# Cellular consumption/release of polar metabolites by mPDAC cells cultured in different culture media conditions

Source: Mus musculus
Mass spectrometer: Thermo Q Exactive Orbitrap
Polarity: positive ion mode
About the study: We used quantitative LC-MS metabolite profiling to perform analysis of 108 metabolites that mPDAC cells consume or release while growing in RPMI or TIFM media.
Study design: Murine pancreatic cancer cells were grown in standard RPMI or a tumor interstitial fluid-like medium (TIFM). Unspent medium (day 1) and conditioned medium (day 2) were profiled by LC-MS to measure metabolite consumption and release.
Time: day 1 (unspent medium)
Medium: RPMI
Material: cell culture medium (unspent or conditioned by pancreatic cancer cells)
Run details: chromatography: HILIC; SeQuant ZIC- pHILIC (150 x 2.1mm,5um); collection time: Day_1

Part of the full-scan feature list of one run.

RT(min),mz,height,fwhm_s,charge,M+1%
1.88,76.396,1.1e6,6,-,-
1.88,88.967,9.4e5,17,-,-
1.88,747.593,9.2e5,23,1,66
1.88,727.631,9.1e5,20,-,-
1.88,91.521,9.0e5,13,-,-
1.88,82.514,7.4e5,14,-,-
1.88,458.421,7.3e5,12,-,-
1.88,792.754,7.3e5,23,-,-
1.90,798.695,2.8e7,17,1,21
1.90,828.733,2.7e7,16,1,9
1.90,796.680,1.4e7,17,1,53
1.90,532.441,8.2e6,15,1,31
1.90,590.427,6.8e6,16,1,35
1.90,546.401,6.7e6,15,1,33
1.90,722.505,4.4e6,15,1,39
1.90,760.585,2.9e6,20,1,56
1.90,394.353,2.2e6,21,-,-
1.90,811.604,1.5e6,17,1,49
1.90,91.409,1.3e6,17,-,-
1.90,753.637,1.2e6,17,-,-
1.90,782.570,1.2e6,14,1,54
1.90,856.755,1.1e6,15,-,-
1.90,388.343,8.7e5,10,-,-
1.90,526.433,7.3e5,16,-,-
1.92,502.375,5.8e6,16,1,38
1.92,678.479,5.2e6,16,1,36
1.92,778.641,2.6e6,17,-,-
1.92,757.669,1.8e6,24,-,-
1.92,772.688,1.6e6,16,-,-
1.92,733.620,1.5e6,20,1,24
1.92,799.743,1.5e6,20,-,-
1.92,768.657,1.4e6,15,-,-
1.92,79.511,1.2e6,8,-,-
1.92,614.572,1.2e6,24,-,-
1.92,421.286,1.2e6,16,-,-
1.92,808.680,1.1e6,18,-,-
1.92,375.311,1.1e6,23,-,-
1.92,359.316,9.4e5,51,-,-
1.92,638.209,8.3e5,12,-,-
1.92,811.561,8.2e5,17,-,-
1.92,79.289,7.7e5,22,-,-
1.92,320.316,6.9e5,24,-,-
1.94,714.606,7.1e7,27,1,44
1.94,634.453,6.8e6,16,-,-
1.94,458.348,4.3e6,17,1,32
1.94,76.285,3.1e6,8,-,-
1.94,79.400,2.8e6,15,-,-
1.94,770.671,2.6e6,17,-,-
1.94,784.688,2.0e6,20,-,-
1.94,438.380,1.7e6,16,-,-
1.94,788.615,1.6e6,17,-,-
1.94,679.571,1.2e6,23,1,52
1.94,159.553,1.0e6,20,-,-
1.94,79.398,9.3e5,22,-,-
1.94,504.432,9.3e5,15,-,-
1.94,587.545,8.6e5,19,-,-
1.94,832.764,6.9e5,19,-,-
1.96,713.609,1.6e7,26,-,-
1.96,414.322,2.5e6,15,1,20
1.96,350.327,2.5e6,20,1,24
1.96,450.380,1.4e6,16,1,27
1.96,780.656,1.4e6,22,-,-
1.96,720.564,1.3e6,27,1,49
1.96,768.538,1.2e6,13,1,40
1.96,306.301,1.1e6,19,-,-
1.96,482.406,1.0e6,17,-,-
1.98,685.577,2.1e7,24,-,-
1.98,390.322,9.4e6,21,1,25
1.98,433.242,7.2e6,22,1,18
1.98,348.311,5.8e6,31,1,23
1.98,373.295,2.1e6,20,-,-
1.98,355.285,1.5e6,16,-,-
1.98,364.343,8.8e5,13,-,-
1.98,731.619,8.8e5,19,-,-
1.98,615.576,7.9e5,15,-,-
1.98,402.339,7.2e5,23,-,-
2.00,415.212,2.0e7,21,1,27
2.00,422.348,2.5e6,19,1,26
2.00,770.501,1.9e6,15,-,-
2.00,651.539,1.8e6,14,1,48
2.00,703.575,1.5e6,20,-,-
2.00,79.511,1.4e6,15,-,-
2.00,392.338,1.2e6,17,-,-
2.00,657.547,1.1e6,17,-,-
2.00,370.296,1.0e6,19,-,-
2.00,387.194,9.1e5,20,-,-
2.00,789.619,7.7e5,22,-,-
2.00,769.669,7.6e5,17,-,-
2.00,798.533,7.1e5,20,-,-
2.00,281.139,6.9e5,29,-,-
2.02,393.287,3.5e7,21,1,25
2.02,732.616,2.8e6,27,-,-
2.02,331.285,2.7e6,34,1,26
2.02,336.311,1.9e6,15,1,21
2.02,362.291,1.4e6,17,1,22
2.02,374.308,1.4e6,24,-,-
2.02,404.220,1.3e6,17,1,37
2.02,313.274,1.1e6,30,1,29
2.02,76.174,9.8e5,22,-,-
2.04,686.574,8.6e7,26,1,43
2.04,432.239,2.7e7,21,-,-
2.04,376.260,5.3e6,20,1,23
2.04,704.584,4.3e6,23,1,54
2.04,658.543,3.8e6,20,1,45
2.04,76.285,3.6e6,8,-,-
2.04,76.396,1.5e6,20,-,-
2.04,292.285,1.4e6,16,-,-
2.04,380.338,1.1e6,19,-,-
2.04,377.346,7.5e5,28,-,-
2.04,395.277,7.2e5,27,-,-
2.05,771.504,1.0e6,10,-,-
2.05,279.160,9.7e5,28,-,-
2.07,719.561,2.9e6,30,-,-
2.07,691.529,2.9e6,27,-,-
2.07,524.373,2.3e6,23,-,-
2.07,76.284,1.1e6,17,-,-
2.07,437.194,9.4e5,17,-,-
2.07,700.590,8.0e5,24,1,67
2.07,718.564,7.4e5,30,-,-
2.07,413.307,7.4e5,27,-,-
2.09,449.350,7.0e5,16,-,-
2.11,404.207,6.0e6,17,1,26
2.11,387.181,1.7e6,19,1,24
2.11,523.360,8.4e5,26,-,-
2.13,228.196,1.2e6,31,-,-
2.13,525.376,6.8e5,20,-,-
2.13,690.533,6.7e5,23,-,-
2.15,692.532,1.1e6,23,-,-
2.15,546.428,8.5e5,22,-,-
2.15,545.345,7.0e5,20,-,-
2.15,316.212,6.8e5,12,-,-
2.17,522.357,3.1e6,21,-,-
2.17,452.285,2.1e6,34,-,-
2.19,496.341,4.0e6,22,-,-
2.19,544.413,9.2e5,21,-,-
2.19,520.341,8.1e5,21,-,-
2.21,544.341,2.2e6,22,-,-
2.25,494.325,7.8e5,22,1,49
2.29,76.285,1.5e6,11,-,-
2.29,497.344,1.1e6,23,-,-
2.31,432.280,6.8e5,13,1,33
2.33,388.255,1.2e6,11,1,20
2.35,343.296,6.8e5,15,1,20
2.37,244.191,1.1e6,11,1,17
2.41,410.327,2.2e6,12,1,25
2.41,344.228,1.7e6,9,1,15
2.43,478.323,1.8e6,51,1,36
2.45,300.202,2.7e6,8,1,12
2.49,192.160,4.9e7,8,1,9
2.49,256.176,3.2e6,7,1,11
2.49,239.149,2.9e6,6,1,11
2.49,174.149,1.8e6,8,1,11
2.49,299.149,1.7e6,8,1,18
2.49,316.176,1.1e6,8,1,17
2.49,321.131,9.7e5,8,1,18
2.51,239.140,5.1e6,12,1,12
2.51,256.166,1.2e6,13,1,14
2.51,130.159,7.7e5,40,-,-
2.51,261.122,7.7e5,18,1,14
2.53,212.150,1.2e6,11,1,10
2.53,105.043,1.1e6,74,-,-
2.55,195.123,2.3e6,11,1,8
2.55,194.085,7.7e5,47,1,11
2.57,212.096,1.3e7,51,1,7
2.57,353.267,1.6e6,19,1,19
2.57,381.298,1.2e6,28,-,-
2.57,124.087,7.9e5,52,-,-
2.63,190.108,2.6e6,45,-,-
2.63,202.181,1.8e6,51,-,-
2.65,171.113,5.3e6,60,-,-
2.67,336.361,1.3e6,36,-,-
2.69,104.071,7.0e6,19,-,-
2.73,222.053,1.9e6,15,1,9
2.73,181.026,1.3e6,15,1,6
2.75,198.053,2.2e6,13,1,4
2.81,168.123,7.2e5,15,1,6
2.87,309.134,7.0e6,17,-,-
3.13,104.071,4.8e6,10,-,-
3.19,129.076,8.0e6,10,-,-
3.33,129.076,9.7e6,15,-,-
3.45,207.124,8.6e5,320,-,-
3.49,151.097,6.8e5,8,-,-
3.51,202.181,8.6e6,7,1,11
3.51,172.134,1.5e6,65,-,-
3.51,169.134,8.2e5,7,-,-
3.51,261.122,7.4e5,63,-,-
3.53,129.076,2.6e8,6,-,-
3.53,123.056,1.6e8,6,1,7
3.53,309.134,3.0e7,7,-,-
3.53,163.118,1.2e7,6,1,1
3.53,128.072,9.7e6,6,-,-
3.53,239.139,6.7e6,8,1,12
3.53,131.091,5.7e6,6,-,-
3.53,124.087,4.5e6,6,1,5
3.53,149.102,2.3e6,6,-,-
3.53,170.102,2.2e6,7,-,-
3.53,308.131,2.2e6,8,-,-
3.53,130.073,1.7e6,6,-,-
3.53,83.061,1.6e6,98,-,-
3.53,311.130,1.6e6,6,-,-
